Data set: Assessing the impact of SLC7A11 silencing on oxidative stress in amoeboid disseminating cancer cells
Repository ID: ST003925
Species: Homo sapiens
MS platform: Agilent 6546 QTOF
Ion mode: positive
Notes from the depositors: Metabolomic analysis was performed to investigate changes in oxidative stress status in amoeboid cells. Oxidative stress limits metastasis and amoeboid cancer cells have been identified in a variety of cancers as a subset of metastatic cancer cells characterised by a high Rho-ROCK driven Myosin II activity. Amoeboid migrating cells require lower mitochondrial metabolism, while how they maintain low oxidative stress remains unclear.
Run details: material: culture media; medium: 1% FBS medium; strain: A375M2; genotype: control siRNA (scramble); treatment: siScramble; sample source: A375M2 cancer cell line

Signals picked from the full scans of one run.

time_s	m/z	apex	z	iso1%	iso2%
617	499.054	6.6e3	-	-	-
617	102.054	6.2e3	-	-	-
618	493.037	2.5e4	1	21	-
618	566.840	7.2e3	-	-	-
619	363.079	6.2e3	-	-	-
620	503.190	1.4e4	1	27	-
620	267.118	8.6e3	-	-	-
620	223.092	7.9e3	-	-	-
620	322.171	7.4e3	-	-	-
621	300.131	4.2e4	1	22	-
621	328.126	3.4e4	1	24	-
621	340.175	2.9e4	2	27	-
621	652.405	2.4e4	1	42	-
621	428.825	1.7e4	-	-	-
621	673.334	1.6e4	-	-	-
621	130.085	1.4e4	-	-	-
621	746.180	1.4e4	1	35	27
621	242.031	1.0e4	-	-	-
621	158.058	9.9e3	-	-	-
621	713.415	9.8e3	-	-	-
621	226.054	9.5e3	-	-	-
621	374.902	9.2e3	-	-	-
621	516.311	8.4e3	2	59	-
621	218.887	7.7e3	-	-	-
621	262.113	7.0e3	-	-	-
621	136.930	6.9e3	-	-	-
622	390.878	3.8e4	-	-	-
622	236.898	3.7e4	-	-	-
622	102.924	2.5e4	-	-	-
622	116.940	2.3e4	-	-	-
622	534.117	2.0e4	1	40	-
622	412.858	1.7e4	-	-	-
622	180.928	1.3e4	-	-	-
622	453.339	1.3e4	1	32	-
622	412.084	1.1e4	-	-	-
622	180.061	1.0e4	-	-	-
622	587.146	9.7e3	-	-	-
622	627.314	8.5e3	-	-	-
622	258.879	8.2e3	-	-	-
622	132.043	7.9e3	-	-	-
622	158.080	7.2e3	-	-	-
622	491.295	6.8e3	-	-	-
623	198.939	1.6e4	-	-	-
623	741.380	1.4e4	1	36	-
623	298.868	1.1e4	-	-	-
623	117.930	9.3e3	-	-	-
623	140.949	9.2e3	-	-	-
623	126.935	7.3e3	-	-	-
624	1032.973	1.4e4	2	111	-
624	382.188	7.0e3	-	-	-
625	846.194	1.3e4	1	40	-
625	386.189	8.6e3	-	-	-
626	490.119	2.5e4	1	19	13
626	295.112	1.5e4	-	-	-
626	846.198	1.4e4	1	37	-
626	109.942	6.3e3	-	-	-
627	824.215	5.0e4	1	35	20
627	176.969	3.2e4	-	-	-
627	665.182	1.8e4	1	29	-
627	345.139	9.4e3	-	-	-
627	361.078	9.3e3	-	-	-
627	309.128	7.9e3	-	-	-
627	878.329	7.1e3	2	81	-
627	523.267	6.8e3	2	59	-
627	870.344	6.7e3	2	111	-
627	528.196	6.7e3	-	-	-
628	696.431	1.7e4	1	41	-
628	881.334	7.5e3	2	106	-
628	525.283	6.4e3	-	-	-
628	717.361	6.4e3	-	-	-
629	260.183	1.5e4	-	-	-
629	404.198	7.6e3	-	-	-
629	311.071	6.2e3	-	-	-
630	318.139	4.2e4	1	18	-
630	470.182	7.7e3	-	-	-
630	785.406	7.5e3	1	46	-
630	545.280	6.3e3	2	56	-
632	388.941	1.7e4	-	-	-
632	157.016	1.4e4	-	-	-
632	252.863	9.6e3	-	-	-
632	169.016	8.7e3	-	-	-
632	350.982	7.9e3	-	-	-
632	125.026	7.4e3	-	-	-
633	321.059	3.0e4	1	21	-
633	214.926	1.3e4	-	-	-
633	473.103	1.1e4	1	36	-
633	202.922	1.1e4	-	-	-
633	267.154	9.1e3	-	-	-
633	450.806	7.9e3	-	-	-
634	366.959	2.8e4	-	-	-
634	382.925	2.0e4	-	-	-
634	294.102	1.3e4	-	-	-
634	242.914	1.1e4	-	-	-
634	248.097	9.8e3	-	-	-
635	740.456	1.2e4	-	-	-
635	434.841	1.0e4	-	-	-
635	567.294	7.3e3	2	68	-
635	761.385	6.2e3	-	-	-
637	238.043	1.0e4	-	-	-
637	232.026	9.8e3	-	-	-
